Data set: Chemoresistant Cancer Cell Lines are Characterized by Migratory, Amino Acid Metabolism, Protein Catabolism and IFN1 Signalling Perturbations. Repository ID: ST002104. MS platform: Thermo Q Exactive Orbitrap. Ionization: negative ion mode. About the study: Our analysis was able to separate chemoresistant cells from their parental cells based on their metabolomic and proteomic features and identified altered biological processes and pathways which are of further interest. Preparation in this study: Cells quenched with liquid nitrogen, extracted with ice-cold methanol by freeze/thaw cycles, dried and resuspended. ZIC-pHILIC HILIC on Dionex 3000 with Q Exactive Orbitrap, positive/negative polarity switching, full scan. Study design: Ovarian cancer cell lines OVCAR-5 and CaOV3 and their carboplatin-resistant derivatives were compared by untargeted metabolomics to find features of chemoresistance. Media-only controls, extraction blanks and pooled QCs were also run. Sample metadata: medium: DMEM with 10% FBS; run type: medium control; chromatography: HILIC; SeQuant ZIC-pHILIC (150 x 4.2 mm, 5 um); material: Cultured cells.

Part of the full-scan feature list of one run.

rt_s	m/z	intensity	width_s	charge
869	102.027	3.0e5	8	-
870	102.957	1.7e6	22	-
870	132.852	1.1e6	19	-
870	448.942	8.2e5	9	-
870	532.925	8.1e5	15	-
870	285.989	5.4e5	13	-
870	471.873	4.4e5	17	-
870	215.072	4.3e5	5	-
870	240.986	4.1e5	10	-
870	816.710	3.8e5	7	-
870	266.088	3.8e5	13	-
871	134.884	1.3e6	6	-
871	132.886	1.1e6	6	-
871	154.062	1.1e6	24	-
871	566.787	8.6e5	19	-
871	220.957	8.2e5	15	-
871	542.808	7.6e5	20	-
871	134.843	6.7e5	11	-
871	282.931	5.8e5	14	-
871	406.842	5.8e5	17	-
871	136.881	4.0e5	6	-
871	214.993	4.0e5	13	-
871	303.955	2.6e5	5	-
872	176.009	9.9e5	12	-
872	198.975	8.3e5	12	-
872	351.961	7.3e5	12	-
872	264.908	7.1e5	27	-
872	245.997	6.6e5	14	-
872	308.898	4.9e5	23	-
872	123.061	4.9e5	10	-
872	342.869	3.6e5	6	-
872	246.911	3.4e5	12	-
872	224.014	3.4e5	11	-
872	136.841	3.3e5	7	-
873	330.880	2.2e6	26	-
873	132.878	1.1e6	30	-
873	298.114	6.9e5	11	-
873	202.033	6.0e5	11	-
873	506.865	5.5e5	10	-
874	343.878	8.2e5	19	-
874	438.841	8.0e5	21	-
874	332.877	7.0e5	18	-
874	180.025	5.9e5	12	-
874	442.893	5.0e5	21	-
874	350.882	4.8e5	21	-
874	155.011	4.5e5	16	-
874	200.972	3.4e5	10	-
874	424.905	3.2e5	13	-
874	140.033	3.1e5	10	-
874	408.840	2.9e5	20	-
874	92.067	2.7e5	55	-
875	414.861	1.7e6	26	-
875	500.815	1.5e6	22	-
875	157.036	1.5e6	13	-
875	158.043	7.3e5	12	-
875	222.915	6.8e5	30	-
875	373.856	6.7e5	6	-
875	416.860	6.6e5	12	-
875	284.983	4.8e5	12	-
875	344.877	4.7e5	8	-
876	460.822	2.1e6	22	-
876	489.303	7.5e5	45	-
876	144.969	4.7e5	20	-
876	453.885	4.3e5	8	-
876	434.824	4.2e5	16	-
876	323.883	3.8e5	16	-
876	730.711	3.8e5	16	-
876	220.918	2.3e6	28	-
876	494.803	1.8e6	21	-
876	604.781	1.4e6	21	-
876	662.740	7.4e5	15	-
876	376.865	6.5e5	25	-
876	247.901	6.3e5	29	-
876	132.881	5.9e5	4	-
876	180.965	5.1e5	38	-
876	713.473	4.5e5	26	-
876	206.939	4.0e5	11	-
876	178.006	3.6e5	10	-
876	176.825	2.7e5	12	-
877	224.916	1.4e6	24	-
877	728.713	7.3e5	10	-
877	134.848	5.8e5	12	-
878	436.843	2.0e6	24	-
878	496.800	1.2e6	20	-
878	353.863	9.4e5	17	-
878	682.703	8.4e5	13	-
878	405.844	7.4e5	12	-
878	670.754	6.8e5	24	-
878	520.827	5.9e5	20	-
878	464.800	4.8e5	13	-
878	472.822	4.7e5	14	-
878	446.797	4.1e5	6	-
878	144.981	3.0e5	7	-
879	518.781	1.7e6	19	-
879	372.858	8.3e5	15	-
879	195.051	7.7e5	20	-
879	710.747	7.3e5	16	-
879	616.732	6.6e5	19	-
879	578.738	5.9e5	12	-
879	522.758	5.0e5	18	-
